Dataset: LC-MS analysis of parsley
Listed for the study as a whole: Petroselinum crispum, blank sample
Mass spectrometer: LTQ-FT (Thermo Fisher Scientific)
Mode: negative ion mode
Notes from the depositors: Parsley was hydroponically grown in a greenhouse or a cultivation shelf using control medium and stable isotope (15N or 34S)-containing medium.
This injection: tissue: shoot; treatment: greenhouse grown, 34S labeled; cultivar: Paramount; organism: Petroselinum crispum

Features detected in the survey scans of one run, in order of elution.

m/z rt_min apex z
789.2976 48.46 1.9e4 -
526.2037 48.50 4.6e4 -
650.0087 48.50 4.0e4 -
613.8965 48.50 4.0e4 -
480.4439 48.50 3.4e4 -
690.6311 48.50 3.4e4 -
552.5090 48.50 3.1e4 -
736.6747 48.50 3.0e4 -
442.0068 48.50 2.2e4 -
409.2673 48.50 2.0e4 -
679.3557 48.50 1.7e4 -
581.5720 48.54 2.6e4 -
473.1671 48.54 2.1e4 -
649.6223 48.54 1.7e4 -
443.1927 48.59 2.8e4 -
480.4371 48.59 2.7e4 -
581.5835 48.62 4.3e4 -
526.1961 48.62 4.1e4 -
649.9952 48.62 4.0e4 -
613.8865 48.62 3.5e4 -
1300.7334 48.62 3.0e4 2
690.6183 48.62 2.9e4 -
736.6658 48.62 2.7e4 -
849.9981 48.62 1.7e4 -
649.1598 48.66 4.3e4 -
974.6819 48.66 3.1e4 -
649.1077 48.66 2.4e4 1
785.3456 48.68 5.7e4 1
1093.3424 48.68 3.5e4 -
1381.2158 48.68 2.9e4 -
480.4449 48.68 2.4e4 -
783.1629 48.68 2.0e4 -
129.8310 48.68 1.9e4 -
605.1372 48.72 6.4e4 1
523.1830 48.72 3.7e4 1
269.0460 48.72 3.1e4 -
831.2212 48.72 2.4e4 1
1019.3413 48.72 1.9e4 1
1179.3443 48.76 8.1e4 1
650.0444 48.76 4.3e4 -
777.2252 48.76 4.0e4 1
613.9278 48.76 3.4e4 -
613.2508 48.76 3.0e4 -
480.4713 48.76 2.7e4 -
736.7142 48.76 2.7e4 -
929.4257 48.76 1.9e4 -
442.0311 48.76 1.9e4 -
649.1680 48.76 1.7e4 -
747.1194 48.76 1.7e4 -
409.2890 48.76 1.7e4 -
567.3393 48.76 1.6e4 -
1183.2452 48.79 4.3e4 1
1141.3650 48.79 3.3e4 1
533.0945 48.79 3.3e4 -
613.9063 48.79 3.2e4 -
649.1709 48.79 1.8e4 -
695.3505 48.83 4.8e4 1
489.1047 48.83 2.9e4 -
675.1940 48.83 2.8e4 1
442.0127 48.83 2.0e4 -
491.2140 48.87 9.3e4 1
581.6054 48.87 4.6e4 -
526.2135 48.87 4.4e4 -
480.4579 48.87 3.2e4 -
1171.3765 48.87 2.9e4 -
809.2157 48.87 2.8e4 -
1381.2705 48.87 2.6e4 -
1209.3550 48.87 2.5e4 1
1213.2568 48.87 2.4e4 1
1105.0286 48.87 2.4e4 -
442.0235 48.87 1.9e4 -
409.2827 48.87 1.6e4 -
650.0301 48.90 4.1e4 -
690.6567 48.90 2.8e4 -
552.5275 48.90 2.5e4 -
789.3192 48.90 1.8e4 -
551.1992 48.94 3.0e4 -
1330.2421 48.94 3.0e4 -
736.7018 48.94 2.5e4 -
417.1773 48.94 2.5e4 -
480.4648 48.94 2.4e4 -
1399.3377 48.94 2.1e4 1
679.1333 48.98 7.4e4 -
371.1717 48.98 6.0e4 1
1141.2706 48.98 4.2e4 1
526.2215 48.98 3.9e4 -
831.3293 48.98 2.9e4 1
415.1613 48.98 2.5e4 -
1306.4724 48.98 1.9e4 1
1361.8187 48.98 1.6e4 -
1123.3528 49.05 4.1e4 1
489.1984 49.05 3.7e4 1
526.1940 49.08 3.6e4 -
613.8903 49.08 3.1e4 -
480.4374 49.08 2.5e4 -
443.1928 49.08 2.5e4 -
1127.3835 49.08 1.7e4 -
1135.3524 49.12 4.6e4 1
679.3569 49.12 4.2e4 1
581.5855 49.12 3.3e4 -
693.3337 49.12 2.0e4 1
581.6062 49.16 3.7e4 -
505.1935 49.16 2.7e4 -
1305.4691 49.16 2.4e4 -
736.6969 49.16 2.4e4 -
545.1885 49.20 4.0e4 1
679.1719 49.20 3.5e4 -
1179.3426 49.20 3.1e4 1
679.1171 49.20 2.7e4 -
499.1826 49.20 2.3e4 -
581.6287 49.28 2.0e4 -
135.8333 49.28 1.7e4 -
581.6203 49.31 3.2e4 -
650.0450 49.31 2.9e4 -
526.2293 49.31 2.9e4 -
736.7039 49.31 2.3e4 -
613.9323 49.31 2.3e4 -
633.1830 49.31 2.2e4 1
690.6712 49.31 2.1e4 -
552.5391 49.31 1.9e4 -
480.4719 49.31 1.8e4 -
1021.2387 49.34 3.0e4 -
679.1086 49.34 1.6e4 -
679.1336 49.38 6.9e4 -
1360.8155 49.38 6.2e4 -
565.1568 49.38 5.3e4 1
299.0565 49.38 5.1e4 1
447.2240 49.38 4.4e4 -
581.6118 49.38 3.1e4 -
613.9199 49.38 2.5e4 -
1124.3544 49.38 2.3e4 -
1245.3170 49.38 2.2e4 1
552.5321 49.38 1.9e4 -
1127.3819 49.42 4.9e4 1
526.2422 49.42 3.4e4 -
650.0586 49.42 3.4e4 -
613.9448 49.42 2.9e4 -
736.7319 49.42 2.7e4 -
480.4828 49.42 2.4e4 -
1105.0807 49.42 2.1e4 -
493.2294 49.45 5.5e4 1
1125.3668 49.45 5.1e4 1
875.3567 49.45 4.9e4 1
871.3252 49.45 3.2e4 1
526.2214 49.45 3.0e4 -
575.1410 49.45 2.7e4 -
581.6309 49.45 2.5e4 -
526.2370 49.45 2.5e4 -
179.0711 49.45 2.4e4 -
567.3390 49.45 2.0e4 -
736.7170 49.45 2.0e4 -
480.4780 49.45 1.8e4 -
427.1250 49.48 7.1e4 -
873.3409 49.48 4.7e4 1
1327.4331 49.48 2.7e4 1
1107.2185 49.48 1.8e4 -
445.2084 49.51 2.6e4 -
179.0718 49.51 2.1e4 -
637.1690 49.55 7.8e4 1
1171.3741 49.55 2.8e4 1
947.4496 49.55 2.2e4 1
526.2524 49.55 1.8e4 -
593.1518 49.58 8.0e4 1
575.1415 49.58 4.6e4 1
919.3455 49.58 2.7e4 1
1199.4782 49.58 2.0e4 1
552.5265 49.58 1.9e4 -
575.1991 49.62 3.6e4 1
989.2226 49.62 3.4e4 2
565.3236 49.62 3.1e4 1
519.3182 49.62 2.6e4 1
1105.0284 49.62 1.7e4 -
723.3842 49.66 4.5e4 1
821.2149 49.66 2.8e4 1
531.2092 49.66 2.5e4 1
533.2248 49.66 2.3e4 -
1329.8038 49.66 2.2e4 1
581.1522 49.66 1.8e4 -
577.2148 49.69 4.9e4 1
1387.8030 49.69 2.8e4 2
931.2526 49.69 2.5e4 1
1300.2964 49.72 3.6e4 -
1372.3008 49.72 3.2e4 2
526.2150 49.72 2.7e4 -
1357.2999 49.72 2.3e4 2
765.3553 49.72 2.1e4 1
480.4586 49.72 2.0e4 -
1047.2284 49.72 1.9e4 2
1032.2221 49.74 5.4e4 2
1400.2985 49.74 4.0e4 2
1415.8055 49.74 3.1e4 1
591.1726 49.74 2.1e4 -
409.2085 49.74 1.7e4 -
1075.2234 49.78 9.3e4 2
735.1207 49.78 5.7e4 1
1017.2173 49.78 4.9e4 2
675.2682 49.78 4.5e4 1
581.6016 49.78 3.1e4 -
581.5923 49.78 2.9e4 -
650.0145 49.78 2.6e4 -
